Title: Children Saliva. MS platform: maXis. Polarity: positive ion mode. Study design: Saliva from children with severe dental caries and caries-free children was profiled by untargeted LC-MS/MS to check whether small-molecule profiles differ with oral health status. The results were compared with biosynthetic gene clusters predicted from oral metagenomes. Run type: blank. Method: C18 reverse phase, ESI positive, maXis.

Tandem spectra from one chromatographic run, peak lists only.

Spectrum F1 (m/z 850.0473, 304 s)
-----
295.1735 = 219
349.0385 = 138
389.0188 = 102
402.0947 = 124
402.9092 = 163
429.9513 = 136
474.0943 = 90
504.6884 = 138
521.6265 = 106
543.9551 = 172
617.9836 = 131
657.0416 = 305
675.9688 = 113
687.2024 = 81
687.7482 = 99
713.5500 = 50
757.1696 = 127
785.8307 = 158
792.9902 = 86
805.8363 = 111
808.0126 = 999
809.0150 = 206
809.7384 = 95
810.0132 = 111
850.0470 = 167
-----

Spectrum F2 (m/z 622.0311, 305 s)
-----
164.9574 = 31
167.0391 = 52
232.9206 = 41
247.9294 = 36
252.9320 = 61
286.9500 = 38
287.9457 = 70
289.9352 = 38
312.9669 = 43
315.2664 = 30
332.9906 = 35
351.9527 = 53
352.9573 = 35
353.9472 = 43
393.9669 = 35
413.9713 = 31
414.9740 = 39
455.9886 = 50
459.1643 = 39
476.0054 = 35
477.9805 = 54
478.9942 = 38
502.0887 = 41
540.0103 = 109
560.9590 = 36
578.0401 = 29
607.2729 = 33
622.0312 = 999
-----

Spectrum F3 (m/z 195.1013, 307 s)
-----
123.0785 = 178
124.0816 = 284
138.0653 = 270
145.9906 = 286
146.0635 = 36
149.0506 = 45
151.1142 = 145
154.9644 = 248
167.0660 = 548
168.0842 = 122
170.9716 = 211
172.9945 = 128
195.1046 = 999
-----

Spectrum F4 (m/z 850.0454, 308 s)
-----
164.9566 = 168
218.9195 = 202
299.9270 = 146
454.9576 = 198
469.8827 = 118
493.8891 = 65
496.7054 = 82
543.9644 = 153
564.7406 = 101
593.0053 = 187
620.1033 = 99
655.9737 = 82
666.6202 = 164
671.0847 = 125
675.9796 = 71
678.9759 = 80
736.6163 = 114
756.0253 = 116
782.7512 = 155
806.9421 = 69
807.9953 = 999
809.0006 = 245
850.0387 = 142
-----

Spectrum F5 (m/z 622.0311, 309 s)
-----
186.9579 = 56
230.9211 = 43
245.9381 = 30
254.9304 = 46
267.9359 = 45
272.9323 = 36
300.9567 = 34
303.2185 = 36
326.7604 = 39
331.9531 = 40
332.9336 = 30
336.9450 = 40
349.9606 = 36
351.9601 = 53
371.9636 = 38
393.0493 = 32
411.9684 = 40
413.9878 = 43
414.9550 = 47
455.1497 = 49
475.9876 = 73
477.9870 = 61
540.0112 = 131
543.0095 = 31
564.0972 = 30
566.0888 = 31
585.9751 = 39
622.0348 = 999
-----

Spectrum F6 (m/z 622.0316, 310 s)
-----
185.9723 = 46
204.9528 = 38
225.0239 = 35
228.9113 = 37
229.9113 = 44
245.9339 = 46
252.9958 = 54
263.9649 = 39
265.1805 = 31
267.9352 = 71
271.9551 = 36
274.9320 = 40
287.9489 = 93
288.9261 = 42
293.0015 = 34
304.9467 = 60
324.9549 = 33
329.9492 = 74
341.2393 = 33
353.9736 = 46
395.1168 = 33
414.9637 = 54
416.3140 = 32
451.0511 = 33
477.9818 = 49
520.0974 = 43
540.0112 = 103
622.0276 = 999
-----

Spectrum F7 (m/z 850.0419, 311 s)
-----
272.8688 = 286
313.1548 = 286
347.0047 = 205
403.8810 = 166
403.9816 = 238
424.7271 = 156
449.9531 = 342
455.0102 = 156
470.7719 = 286
495.3961 = 211
511.0089 = 218
551.9412 = 153
566.7233 = 111
584.9658 = 277
593.6205 = 231
638.8886 = 156
643.1164 = 81
675.9948 = 98
768.6580 = 225
773.4630 = 55
779.8652 = 137
784.4296 = 247
807.9941 = 999
809.0065 = 306
829.0280 = 107
831.0165 = 160
-----

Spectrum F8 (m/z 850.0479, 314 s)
-----
216.9184 = 97
238.0814 = 163
250.9155 = 179
387.7546 = 89
426.1164 = 42
431.9473 = 101
466.1833 = 123
480.0741 = 83
495.9878 = 117
543.9604 = 89
544.9796 = 68
596.7262 = 147
630.9507 = 85
664.8608 = 58
675.9692 = 68
696.7408 = 105
702.3731 = 131
735.0509 = 101
756.3626 = 68
768.8174 = 105
778.6180 = 46
779.1979 = 103
780.6403 = 101
806.8923 = 103
808.0009 = 999
809.3126 = 75
812.1588 = 135
831.9648 = 75
-----

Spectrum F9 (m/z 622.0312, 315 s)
-----
205.9585 = 34
210.9155 = 42
254.9203 = 49
267.9431 = 34
267.9974 = 39
268.9179 = 33
269.9351 = 35
269.9783 = 34
270.9278 = 38
327.9591 = 37
331.9615 = 52
332.9389 = 127
348.0040 = 42
361.0202 = 42
367.4506 = 56
386.9564 = 32
388.8437 = 33
391.9828 = 39
393.9904 = 70
405.1309 = 33
412.9945 = 37
413.9755 = 35
415.9695 = 60
457.9868 = 49
540.0164 = 87
562.0898 = 31
587.1651 = 35
622.0305 = 999
-----

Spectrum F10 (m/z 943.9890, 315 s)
-----
165.0768 = 138
265.0442 = 147
460.8787 = 26
582.2028 = 46
583.8079 = 61
593.9547 = 53
619.9261 = 88
633.0001 = 96
640.0651 = 54
707.0871 = 43
724.8827 = 70
729.9636 = 78
776.8915 = 80
798.7644 = 86
800.6666 = 80
812.8942 = 117
830.0335 = 85
836.6286 = 74
881.0043 = 77
904.7714 = 38
910.3586 = 48
939.5880 = 35
943.9909 = 999
-----

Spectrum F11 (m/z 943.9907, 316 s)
-----
223.0904 = 343
241.1522 = 999
297.0166 = 239
406.7899 = 216
443.0575 = 522
445.9621 = 515
473.2965 = 418
477.8436 = 433
571.9857 = 537
590.6744 = 485
635.6089 = 261
640.8357 = 567
673.7888 = 246
686.0638 = 358
730.8677 = 127
756.6022 = 537
794.9142 = 463
813.0510 = 388
822.6871 = 89
829.1624 = 328
921.0364 = 283
942.2692 = 500
-----

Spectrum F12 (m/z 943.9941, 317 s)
-----
323.2671 = 34
337.2126 = 113
432.0981 = 66
458.9724 = 21
543.7560 = 152
549.9704 = 119
566.8997 = 113
571.8828 = 74
644.3533 = 90
704.7752 = 128
716.3724 = 129
728.9278 = 60
774.5383 = 90
793.7493 = 115
821.7370 = 69
830.8171 = 83
844.8773 = 80
845.5954 = 80
867.0986 = 76
890.9290 = 99
903.0679 = 89
940.9510 = 122
944.0076 = 999
-----

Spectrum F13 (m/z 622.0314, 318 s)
-----
188.9573 = 38
210.9191 = 61
248.9188 = 108
251.9668 = 63
252.9661 = 48
254.9353 = 46
287.9459 = 38
289.9393 = 79
290.9265 = 49
291.9295 = 34
330.9422 = 32
351.9634 = 45
377.2733 = 37
393.9693 = 104
413.9750 = 34
415.9956 = 70
457.9900 = 66
464.7619 = 32
475.9942 = 74
477.9868 = 51
540.0063 = 139
541.2094 = 37
542.5762 = 55
558.0146 = 139
597.2765 = 34
597.4902 = 39
598.5018 = 36
622.0234 = 999
-----

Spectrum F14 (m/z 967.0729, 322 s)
-----
247.9453 = 73
299.9340 = 57
318.9782 = 72
380.9424 = 50
450.9497 = 68
451.9370 = 47
595.1691 = 40
657.9885 = 69
677.8060 = 43
791.0361 = 90
833.7983 = 56
841.8521 = 45
853.1010 = 54
857.4926 = 40
871.1599 = 44
922.0103 = 999
922.1467 = 47
922.9861 = 120
923.0209 = 112
-----

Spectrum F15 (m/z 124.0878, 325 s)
-----
97.9529 = 303
122.0213 = 315
124.0888 = 999
-----

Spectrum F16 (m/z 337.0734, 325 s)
-----
80.9524 = 169
188.1262 = 178
199.9643 = 143
232.8950 = 130
245.0845 = 130
246.8819 = 161
249.8375 = 154
254.8929 = 220
278.8743 = 92
294.8966 = 117
298.0841 = 125
337.0740 = 999
-----

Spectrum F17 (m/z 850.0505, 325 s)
-----
264.9291 = 196
281.0106 = 128
299.9359 = 104
321.9246 = 132
339.8300 = 110
361.2499 = 120
366.7375 = 100
388.8493 = 106
434.9187 = 124
464.9875 = 134
526.9874 = 138
563.8857 = 112
564.9438 = 166
576.0356 = 130
589.0057 = 130
593.7181 = 166
621.1592 = 122
628.9991 = 154
657.0801 = 100
675.9902 = 130
708.6001 = 106
760.9510 = 126
793.4558 = 118
807.9457 = 104
807.9984 = 999
809.0087 = 204
846.7224 = 108
850.0423 = 394
-----

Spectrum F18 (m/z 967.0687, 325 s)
-----
250.9078 = 54
309.8959 = 65
321.2572 = 47
321.9362 = 59
341.9405 = 61
353.9762 = 69
383.0011 = 67
416.9406 = 48
451.5214 = 52
524.8476 = 54
544.7362 = 61
545.9714 = 71
574.7103 = 44
674.0744 = 42
677.9925 = 128
791.0126 = 51
864.5375 = 50
910.8597 = 50
922.0076 = 999
922.1125 = 44
923.0123 = 305
956.2645 = 45
-----

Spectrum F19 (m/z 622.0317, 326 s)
-----
165.0327 = 42
228.8829 = 37
228.9022 = 44
249.9965 = 38
251.9168 = 46
256.1135 = 43
268.9211 = 45
269.9437 = 52
270.0036 = 39
270.9778 = 34
287.9463 = 83
307.0382 = 39
308.9990 = 36
330.3288 = 46
331.9531 = 70
393.9712 = 63
413.9616 = 39
443.0881 = 37
455.9771 = 39
457.9813 = 38
475.9915 = 129
537.1376 = 78
541.0177 = 37
561.6902 = 44
565.9772 = 39
579.8958 = 79
587.9666 = 43
622.0294 = 999
-----

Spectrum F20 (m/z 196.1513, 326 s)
-----
95.0455 = 158
111.9765 = 182
155.1256 = 629
157.1220 = 228
164.0947 = 249
172.9894 = 349
173.1343 = 726
174.1370 = 79
186.0261 = 267
196.1494 = 999
-----

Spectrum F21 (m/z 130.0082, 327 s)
-----
78.9966 = 419
88.9731 = 274
90.0071 = 329
110.0078 = 315
119.0122 = 251
126.9714 = 199
130.0070 = 999
-----

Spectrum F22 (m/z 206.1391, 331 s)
-----
103.0737 = 644
113.0567 = 977
149.0911 = 866
166.9627 = 999
170.1122 = 611
178.1133 = 900
188.1243 = 478
-----

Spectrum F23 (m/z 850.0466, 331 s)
-----
247.9283 = 251
258.9557 = 346
260.9349 = 368
324.2343 = 277
330.9512 = 307
346.9682 = 380
472.7626 = 255
521.0024 = 156
543.9558 = 182
586.6906 = 246
590.2352 = 242
656.9822 = 281
676.1010 = 117
676.9887 = 316
721.6730 = 298
735.0111 = 268
777.2682 = 260
807.9988 = 999
808.4965 = 303
808.9858 = 246
809.0289 = 432
813.1270 = 125
830.4053 = 212
850.0404 = 653
-----

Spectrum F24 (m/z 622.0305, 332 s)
-----
227.9273 = 43
248.9195 = 51
269.9421 = 44
270.9168 = 55
287.9477 = 91
289.9469 = 109
291.9529 = 23
309.9572 = 48
310.9860 = 28
311.9607 = 50
331.9566 = 65
332.9555 = 31
334.9299 = 27
351.9700 = 37
382.7371 = 30
391.9761 = 40
392.0337 = 22
393.9798 = 40
457.9804 = 31
462.7570 = 32
470.8748 = 29
475.9945 = 35
540.0012 = 75
542.9516 = 26
558.0027 = 37
573.6912 = 25
620.4933 = 21
622.0298 = 999
-----

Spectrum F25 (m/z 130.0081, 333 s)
-----
78.9992 = 416
85.0989 = 168
102.0128 = 208
125.9578 = 230
130.0072 = 999
-----

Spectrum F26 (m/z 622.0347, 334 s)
-----
212.9143 = 58
228.1139 = 48
228.9080 = 58
246.9193 = 69
271.9369 = 57
274.9348 = 35
290.0074 = 38
290.9295 = 48
309.9491 = 101
317.2125 = 40
319.9130 = 32
326.9207 = 39
331.9494 = 43
351.9930 = 48
369.1498 = 54
375.2053 = 41
400.9768 = 45
404.0615 = 42
456.9768 = 36
475.9936 = 64
477.9884 = 32
491.6502 = 45
507.8567 = 54
540.0025 = 115
541.0219 = 35
557.9934 = 45
558.0461 = 36
622.0267 = 999
-----

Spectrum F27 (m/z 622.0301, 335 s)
-----
183.9519 = 67
210.9168 = 38
212.9159 = 43
227.9235 = 40
227.9390 = 45
228.9106 = 36
229.9062 = 66
250.9160 = 34
257.0298 = 46
263.9108 = 51
265.2550 = 35
267.9434 = 55
287.9531 = 95
289.9443 = 107
290.9344 = 59
309.9483 = 36
343.2944 = 49
371.9628 = 45
372.9113 = 41
393.9698 = 36
413.9617 = 39
415.9736 = 33
450.0016 = 43
540.0209 = 66
558.0103 = 52
575.0232 = 33
582.4807 = 41
622.0289 = 999
-----

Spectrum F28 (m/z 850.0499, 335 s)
-----
82.9448 = 197
227.9331 = 122
232.0313 = 131
254.9742 = 161
262.9321 = 179
310.9791 = 109
436.1092 = 256
439.2986 = 181
451.9636 = 254
523.9141 = 129
565.1505 = 122
565.9555 = 113
578.8428 = 145
627.8735 = 150
642.9269 = 140
666.3035 = 138
667.9481 = 118
670.7562 = 147
678.0108 = 109
700.9146 = 113
732.0361 = 104
756.8778 = 88
768.8084 = 88
783.9117 = 163
807.9985 = 999
808.9891 = 82
809.0303 = 109
850.0510 = 390
-----

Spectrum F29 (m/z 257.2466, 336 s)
-----
158.0035 = 182
159.1298 = 232
234.9410 = 173
251.0375 = 226
257.2505 = 999
-----

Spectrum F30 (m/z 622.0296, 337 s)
-----
166.9929 = 29
184.9654 = 24
205.9796 = 40
212.9362 = 31
228.9239 = 28
243.9361 = 35
254.9203 = 34
267.9528 = 29
271.9503 = 34
286.9366 = 41
288.9318 = 24
309.9480 = 32
314.8251 = 35
331.9520 = 118
332.9527 = 44
347.0313 = 29
351.9534 = 31
373.9601 = 23
408.1209 = 37
471.6772 = 35
475.9969 = 67
478.0219 = 35
524.0803 = 39
540.0020 = 37
541.0143 = 40
558.0062 = 75
560.7493 = 41
622.0291 = 999
-----
